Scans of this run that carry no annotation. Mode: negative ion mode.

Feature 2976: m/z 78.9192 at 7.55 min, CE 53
- s [>30%]: 78.9193

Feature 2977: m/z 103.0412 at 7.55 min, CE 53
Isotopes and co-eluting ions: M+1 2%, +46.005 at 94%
- s [>30%]: 57.0344 59.0136 73.0296 82.0190 91.9747 103.0412
- m [5-30%]: 55.9132

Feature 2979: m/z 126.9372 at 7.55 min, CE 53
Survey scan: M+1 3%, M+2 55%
- s [>30%]: 53.6089 57.3885 60.8250 74.2197 74.6963 80.3267 81.6091 82.9467 85.6115 87.4483 91.9742 94.4769

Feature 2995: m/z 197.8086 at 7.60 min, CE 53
- s [>30%]: 50.7599 53.2253 75.0237 107.5775 191.1337

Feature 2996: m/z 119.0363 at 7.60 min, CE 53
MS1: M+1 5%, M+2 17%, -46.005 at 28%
- s [>30%]: 61.0714 72.9931 75.0090 91.9741 99.9061 119.0362

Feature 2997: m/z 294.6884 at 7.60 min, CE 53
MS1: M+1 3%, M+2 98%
- s [>30%]: 78.9193 80.9173 294.6886

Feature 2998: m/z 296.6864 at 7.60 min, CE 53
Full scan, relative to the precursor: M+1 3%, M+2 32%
- s [>30%]: 78.9193 80.9173 296.6865

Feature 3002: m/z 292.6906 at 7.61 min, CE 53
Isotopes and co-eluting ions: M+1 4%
- s [>30%]: 78.9192
- m [5-30%]: 80.9174 292.6911

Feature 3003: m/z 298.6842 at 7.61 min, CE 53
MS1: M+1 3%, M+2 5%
- s [>30%]: 80.9172
- m [5-30%]: 298.6844

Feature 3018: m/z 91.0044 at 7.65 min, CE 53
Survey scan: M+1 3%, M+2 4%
- s [>30%]: 52.8151 62.0829 69.1507 69.4997 72.1088

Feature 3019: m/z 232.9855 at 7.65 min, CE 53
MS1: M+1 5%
- s [>30%]: 80.9172
- m [5-30%]: 123.2789 178.8556 225.0410
- w [<5%]: 50.6484 51.8545 69.5573 72.6161 141.6952 170.3749

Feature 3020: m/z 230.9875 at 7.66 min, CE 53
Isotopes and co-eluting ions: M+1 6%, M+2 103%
- s [>30%]: 78.9192
- m [5-30%]: 60.4342 62.5672 70.1297 70.7245 80.5345 198.3245

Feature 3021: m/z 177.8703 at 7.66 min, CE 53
- s [>30%]: 78.9193 80.9171
- m [5-30%]: 62.8159 63.1774 63.5884 77.2807 82.0032 90.2090

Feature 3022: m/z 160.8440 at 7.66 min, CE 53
- s [>30%]: 78.9193 80.9173
- m [5-30%]: 77.9333 160.8441

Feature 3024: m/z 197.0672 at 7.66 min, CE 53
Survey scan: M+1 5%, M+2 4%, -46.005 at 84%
- s [>30%]: 63.2412 63.9439 69.6400 78.3133 82.2640 91.1902 91.9756 143.3358 152.7296 153.2354

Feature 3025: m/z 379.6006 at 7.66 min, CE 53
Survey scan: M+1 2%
- s [>30%]: 80.9173 298.6857
- m [5-30%]: 52.9709 67.0886

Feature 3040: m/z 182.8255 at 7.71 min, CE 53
- s [>30%]: 78.9193 80.9173 182.8258
- w [<5%]: 55.5923 78.7275 89.3078

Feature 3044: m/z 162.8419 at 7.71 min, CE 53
- s [>30%]: 80.9172
- m [5-30%]: 162.8419

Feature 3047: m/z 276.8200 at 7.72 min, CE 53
- s [>30%]: 78.9189 80.9174 91.9732
- m [5-30%]: 196.0818

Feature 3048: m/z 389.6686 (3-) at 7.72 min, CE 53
- s [>30%]: 80.9171 228.8264 246.8374 248.8349 309.7426 389.6684
- m [5-30%]: 91.9769 165.1334 168.2270 184.0378 230.8250 307.7458 310.7509 527.2389

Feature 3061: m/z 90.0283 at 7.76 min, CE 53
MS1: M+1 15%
- s [>30%]: 90.0284
- w [<5%]: 50.4834 51.8386 57.8732 60.6680 70.7218 72.0170 80.1678 84.9708

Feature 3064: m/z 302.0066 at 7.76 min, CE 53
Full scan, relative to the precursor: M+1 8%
- s [>30%]: 80.9173
- m [5-30%]: 53.9388 57.0466 71.0409 76.0756 78.9193 87.0605 91.9764 158.9884 259.2199

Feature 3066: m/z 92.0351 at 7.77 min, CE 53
- s [>30%]: 92.0352
- m [5-30%]: 51.1328 64.7921 67.6834 80.0025 80.2071

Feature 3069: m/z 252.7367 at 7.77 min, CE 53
- s [>30%]: 80.9173
- m [5-30%]: 78.9193 252.7371
- w [<5%]: 62.9609

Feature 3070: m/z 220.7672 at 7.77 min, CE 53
- s [>30%]: 78.9192 220.7672
- m [5-30%]: 50.6104 56.1577 64.1101 66.9544 69.6572 80.6293

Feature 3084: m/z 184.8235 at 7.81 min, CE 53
- s [>30%]: 80.9173
- m [5-30%]: 91.9739 111.1520 184.8247

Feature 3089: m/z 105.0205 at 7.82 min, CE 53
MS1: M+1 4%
- s [>30%]: 72.9933 105.0206
- m [5-30%]: 67.0271 75.0090 75.9740

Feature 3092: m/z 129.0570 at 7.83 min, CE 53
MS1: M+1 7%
- s [>30%]: 55.0325 80.9657 84.9007 84.9438 85.0033 91.9745 93.1023 120.0152 129.0566

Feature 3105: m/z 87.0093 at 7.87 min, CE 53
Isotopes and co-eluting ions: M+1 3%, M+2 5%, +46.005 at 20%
- s [>30%]: 87.0095
- m [5-30%]: 54.5397 68.9519 75.0361 76.3880 78.5814

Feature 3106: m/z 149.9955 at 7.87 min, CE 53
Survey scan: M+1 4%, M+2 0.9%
- s [>30%]: 58.4102 124.5696 149.9963

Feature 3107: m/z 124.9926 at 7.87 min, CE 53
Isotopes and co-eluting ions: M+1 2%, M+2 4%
- s [>30%]: 79.9577 124.9928
- m [5-30%]: 94.9818 106.9822

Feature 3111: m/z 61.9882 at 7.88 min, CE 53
- s [>30%]: 61.9883

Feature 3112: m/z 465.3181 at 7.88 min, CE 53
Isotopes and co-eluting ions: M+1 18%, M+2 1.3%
- s [>30%]: 78.9594
- m [5-30%]: 140.0129 268.2730 465.3189

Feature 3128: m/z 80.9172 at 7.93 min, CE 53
- s [>30%]: 80.9173
- w [<5%]: 80.9653

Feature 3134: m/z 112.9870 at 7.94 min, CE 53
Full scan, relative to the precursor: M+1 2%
- s [>30%]: 68.9958
- m [5-30%]: 50.5241 56.7271 62.4165 69.2842 72.6961 81.0572 85.0301 86.4016 102.5833

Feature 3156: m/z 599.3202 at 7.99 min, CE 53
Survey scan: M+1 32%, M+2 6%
- s [>30%]: 78.9594
- m [5-30%]: 96.9707 152.9972 241.0129 283.2641 284.2675
- w [<5%]: 91.9734

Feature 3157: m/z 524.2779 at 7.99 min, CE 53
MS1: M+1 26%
- s [>30%]: 78.9595 524.2786
- m [5-30%]: 59.0138 77.0869 145.9459 284.2716

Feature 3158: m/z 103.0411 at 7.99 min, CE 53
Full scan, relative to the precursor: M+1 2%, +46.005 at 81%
- s [>30%]: 57.0343 59.0137 73.0295 103.0412
- m [5-30%]: 59.0481

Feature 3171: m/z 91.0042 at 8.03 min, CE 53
- s [>30%]: 70.9417 74.9912 77.3372

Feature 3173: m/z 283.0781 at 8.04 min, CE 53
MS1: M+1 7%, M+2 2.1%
- s [>30%]: 61.9883 151.0280
- m [5-30%]: 94.9631 108.0219 202.9932 223.1722 262.9090 264.2448

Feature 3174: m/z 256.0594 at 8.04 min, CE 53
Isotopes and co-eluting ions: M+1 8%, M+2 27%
- s [>30%]: 63.9513 67.8462 69.2186 69.3708 91.9762

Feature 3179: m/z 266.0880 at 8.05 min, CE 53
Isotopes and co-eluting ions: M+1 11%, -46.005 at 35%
- s [>30%]: 84.1064 85.9182 123.8458 186.2055 216.9620

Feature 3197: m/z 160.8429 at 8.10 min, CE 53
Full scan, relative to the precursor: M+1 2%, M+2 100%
- s [>30%]: 160.8432
- m [5-30%]: 65.9202 70.4014 74.1598 95.8551

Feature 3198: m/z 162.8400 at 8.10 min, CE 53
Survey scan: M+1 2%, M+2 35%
- s [>30%]: 162.8405
- m [5-30%]: 75.9771 91.9738 106.1454 109.0269 128.0512

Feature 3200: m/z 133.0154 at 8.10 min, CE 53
- s [>30%]: 71.0140 115.0050
- m [5-30%]: 72.9933 74.9741 133.0151

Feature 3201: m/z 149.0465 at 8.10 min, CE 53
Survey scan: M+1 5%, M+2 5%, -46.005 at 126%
- s [>30%]: 71.0138 89.0252 149.0467
- m [5-30%]: 50.2451 52.2483 96.2908

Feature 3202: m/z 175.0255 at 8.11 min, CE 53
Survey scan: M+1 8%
- s [>30%]: 59.8531 65.3561 65.5183 69.6981 80.4721 87.0095 142.0918

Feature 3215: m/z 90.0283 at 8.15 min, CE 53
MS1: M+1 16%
- s [>30%]: 90.0284
- w [<5%]: 50.6076 59.8774 76.5416

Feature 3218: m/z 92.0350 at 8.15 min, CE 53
- s [>30%]: 92.0354
- m [5-30%]: 57.3353 66.7612 69.0899

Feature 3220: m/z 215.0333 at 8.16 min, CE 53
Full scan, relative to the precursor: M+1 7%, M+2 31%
- s [>30%]: 130.8930 141.0686 186.0613

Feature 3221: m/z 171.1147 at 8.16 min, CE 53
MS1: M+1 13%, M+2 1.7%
- s [>30%]: 91.9747 153.1046 171.1160
- m [5-30%]: 96.0337 97.1081 160.8854

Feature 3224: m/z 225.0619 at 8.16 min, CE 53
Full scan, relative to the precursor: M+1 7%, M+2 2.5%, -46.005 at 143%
- s [>30%]: 55.3615 58.6150 58.8028 61.8390 106.1078

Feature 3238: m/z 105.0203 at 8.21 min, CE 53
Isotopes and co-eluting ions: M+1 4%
- s [>30%]: 72.9933 105.0204
- m [5-30%]: 75.0089 91.9765

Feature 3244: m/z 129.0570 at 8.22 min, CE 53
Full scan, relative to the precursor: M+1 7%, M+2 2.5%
- s [>30%]: 91.9757
- m [5-30%]: 60.9170 63.4651 64.6908 68.1577 112.3910

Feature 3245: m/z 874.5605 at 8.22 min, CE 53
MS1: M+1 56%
- s [>30%]: 78.9594 91.9774 814.5408 874.5630
- m [5-30%]: 91.9713 261.3034 485.9029 819.4812

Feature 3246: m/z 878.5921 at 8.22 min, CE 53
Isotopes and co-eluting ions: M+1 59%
- s [>30%]: 78.9595 818.5690 878.5914
- m [5-30%]: 90.9935 91.9763 161.0199 283.2640 460.2901 518.4523 635.4048

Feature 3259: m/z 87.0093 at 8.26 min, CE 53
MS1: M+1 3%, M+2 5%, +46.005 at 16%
- s [>30%]: 87.0095
- m [5-30%]: 51.8993 54.0069 54.9030 58.0511 59.0319 59.8991 59.9256 60.9483 63.9957 77.9309 78.1108

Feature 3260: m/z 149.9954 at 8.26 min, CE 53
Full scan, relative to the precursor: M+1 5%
- s [>30%]: 91.9757 106.0058 149.9957
- m [5-30%]: 133.8568

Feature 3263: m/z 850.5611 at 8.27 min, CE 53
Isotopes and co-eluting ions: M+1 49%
- s [>30%]: 78.9593 790.5420 850.5607
- m [5-30%]: 91.9704 91.9758 217.8106 255.2328 279.2319 510.4711
- w [<5%]: 73.0571

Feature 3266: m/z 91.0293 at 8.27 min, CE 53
- s [>30%]: 91.0293
- m [5-30%]: 67.0326 71.4839 78.1290 86.9671 87.7652

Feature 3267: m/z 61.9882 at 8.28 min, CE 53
- s [>30%]: 61.9883

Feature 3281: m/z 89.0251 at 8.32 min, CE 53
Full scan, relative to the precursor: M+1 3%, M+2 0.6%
- s [>30%]: 89.0251
- w [<5%]: 71.0141 87.0093

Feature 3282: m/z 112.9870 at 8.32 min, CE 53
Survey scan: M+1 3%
- s [>30%]: 68.9957 91.9716 91.9777
- m [5-30%]: 85.0303

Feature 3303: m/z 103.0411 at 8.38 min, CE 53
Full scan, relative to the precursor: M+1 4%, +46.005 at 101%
- s [>30%]: 57.0345 59.0136 73.0295 103.0411
- m [5-30%]: 56.9395 73.0210

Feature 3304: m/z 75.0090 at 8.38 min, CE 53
- s [>30%]: 75.0090
- m [5-30%]: 62.0829 65.5757

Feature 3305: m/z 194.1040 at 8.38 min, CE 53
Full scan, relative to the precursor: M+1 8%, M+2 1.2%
- s [>30%]: 50.1834 52.7827 55.7949 57.1242 77.3038 80.5783 91.5988 93.3061 139.3687 160.2354 173.8959 178.4307

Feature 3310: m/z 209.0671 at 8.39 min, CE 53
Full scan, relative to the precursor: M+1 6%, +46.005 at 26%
- s [>30%]: 91.9756
- m [5-30%]: 56.0798 59.0137 61.9111 63.0898 65.9414 69.0441 191.9509

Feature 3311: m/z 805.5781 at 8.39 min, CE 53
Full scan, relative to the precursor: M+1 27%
- s [>30%]: 78.9594 281.2483 745.5553 805.5779
- m [5-30%]: 91.9746 176.7845 209.9821 216.2296 255.2343 256.2373 282.2505 388.1070 390.7965 519.8541

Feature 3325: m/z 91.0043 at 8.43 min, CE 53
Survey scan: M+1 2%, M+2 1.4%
- s [>30%]: 50.0664 50.7861 65.5487 74.7902 81.6289 82.1133

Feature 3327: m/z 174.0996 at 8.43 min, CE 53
- s [>30%]: 75.0130 156.0765 174.0998
- m [5-30%]: 59.0085 82.9402

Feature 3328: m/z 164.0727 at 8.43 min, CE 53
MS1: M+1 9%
- s [>30%]: 91.9725 148.0501
- m [5-30%]: 72.0095 73.0127 91.9784 128.9675

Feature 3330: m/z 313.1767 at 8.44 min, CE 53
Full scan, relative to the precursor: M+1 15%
- s [>30%]: 91.9729 147.0462 164.0729 185.1496
- m [5-30%]: 54.9068

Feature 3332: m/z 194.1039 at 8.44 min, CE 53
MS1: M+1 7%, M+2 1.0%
- s [>30%]: 91.9727
- m [5-30%]: 56.9461 72.9092 75.0040

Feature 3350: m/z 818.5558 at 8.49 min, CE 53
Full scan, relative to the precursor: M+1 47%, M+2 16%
- s [>30%]: 78.9594 759.5348
- m [5-30%]: 59.9641 61.9883 87.9789 91.9754 234.9803 255.2331 256.2367 277.2173 278.2210

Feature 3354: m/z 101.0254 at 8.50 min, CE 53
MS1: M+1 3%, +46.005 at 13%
- s [>30%]: 54.3491 55.0187 55.4472 63.4903 70.7534 75.7705 82.3653 91.0071

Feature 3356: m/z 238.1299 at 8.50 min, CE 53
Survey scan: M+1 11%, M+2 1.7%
- s [>30%]: 89.0249 89.9560 91.9745 102.9472 109.9563 120.1360 196.1861 203.2559

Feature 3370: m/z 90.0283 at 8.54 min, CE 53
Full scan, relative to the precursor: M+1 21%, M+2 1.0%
- s [>30%]: 90.0285
- m [5-30%]: 72.0173
- w [<5%]: 74.9361 85.0682

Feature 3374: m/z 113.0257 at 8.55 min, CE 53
- s [>30%]: 68.9958 85.0300
- m [5-30%]: 55.0188 57.0343 113.0261

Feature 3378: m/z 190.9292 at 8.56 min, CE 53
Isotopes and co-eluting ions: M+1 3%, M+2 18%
- s [>30%]: 54.3713 78.5179 78.5928 120.9355 126.7204 127.5499 137.8048 144.7390 145.6917 159.2365

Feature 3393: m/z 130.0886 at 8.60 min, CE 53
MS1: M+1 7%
- s [>30%]: 130.0885
- w [<5%]: 51.6410 67.5172 68.7638 69.2162 91.7296 122.6873

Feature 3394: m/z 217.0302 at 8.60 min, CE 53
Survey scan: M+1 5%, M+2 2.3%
- s [>30%]: 56.2526 125.7619

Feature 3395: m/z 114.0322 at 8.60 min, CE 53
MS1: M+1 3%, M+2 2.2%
- s [>30%]: 114.0322
- m [5-30%]: 59.0250 71.0252
- w [<5%]: 91.9735 104.0392

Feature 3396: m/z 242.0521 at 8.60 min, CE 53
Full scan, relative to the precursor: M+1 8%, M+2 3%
- s [>30%]: 61.9883
- m [5-30%]: 58.2179 61.1770 65.3876 109.1468 181.1098 235.6501

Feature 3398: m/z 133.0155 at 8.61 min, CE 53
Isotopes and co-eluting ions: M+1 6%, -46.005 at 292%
- s [>30%]: 71.0140 115.0050 133.0156
- m [5-30%]: 72.9933 121.1451

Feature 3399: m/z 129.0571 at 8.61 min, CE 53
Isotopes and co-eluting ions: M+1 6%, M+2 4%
- s [>30%]: 84.9439 85.9268 88.9283 91.9728 121.1466 126.9790

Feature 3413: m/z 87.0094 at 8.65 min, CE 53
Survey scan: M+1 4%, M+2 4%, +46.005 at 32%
- s [>30%]: 56.3901 75.9825 80.4146 87.0093

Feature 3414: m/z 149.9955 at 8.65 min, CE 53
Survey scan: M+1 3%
- s [>30%]: 66.0465 86.8657 91.9753 106.0057 149.9950

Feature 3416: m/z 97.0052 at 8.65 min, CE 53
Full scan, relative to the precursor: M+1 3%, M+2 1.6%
- s [>30%]: 97.0053
- w [<5%]: 53.7694 57.0306 60.6657 90.6996

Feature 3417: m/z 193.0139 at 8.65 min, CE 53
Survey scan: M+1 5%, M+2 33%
- s [>30%]: 60.5432 65.6610 128.0126 157.0376

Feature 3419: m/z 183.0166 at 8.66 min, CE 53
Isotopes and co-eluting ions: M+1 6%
- s [>30%]: 62.8745 67.8404 69.0097 97.0053 97.8140 145.6438 183.0170

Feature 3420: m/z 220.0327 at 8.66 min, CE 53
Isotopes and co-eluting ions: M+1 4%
- s [>30%]: 61.9883 204.9762
- m [5-30%]: 55.9877 146.1803

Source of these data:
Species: Rattus norvegicus
Mass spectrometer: Thermo Q Exactive Orbitrap
Study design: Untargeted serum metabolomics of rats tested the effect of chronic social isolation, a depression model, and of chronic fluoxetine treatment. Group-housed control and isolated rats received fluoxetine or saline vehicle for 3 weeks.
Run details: treatment: fluoxetine; material: serum; time: 3 weeks treatment; dose: 15 mg/kg/day; health: control (group housed)
Project: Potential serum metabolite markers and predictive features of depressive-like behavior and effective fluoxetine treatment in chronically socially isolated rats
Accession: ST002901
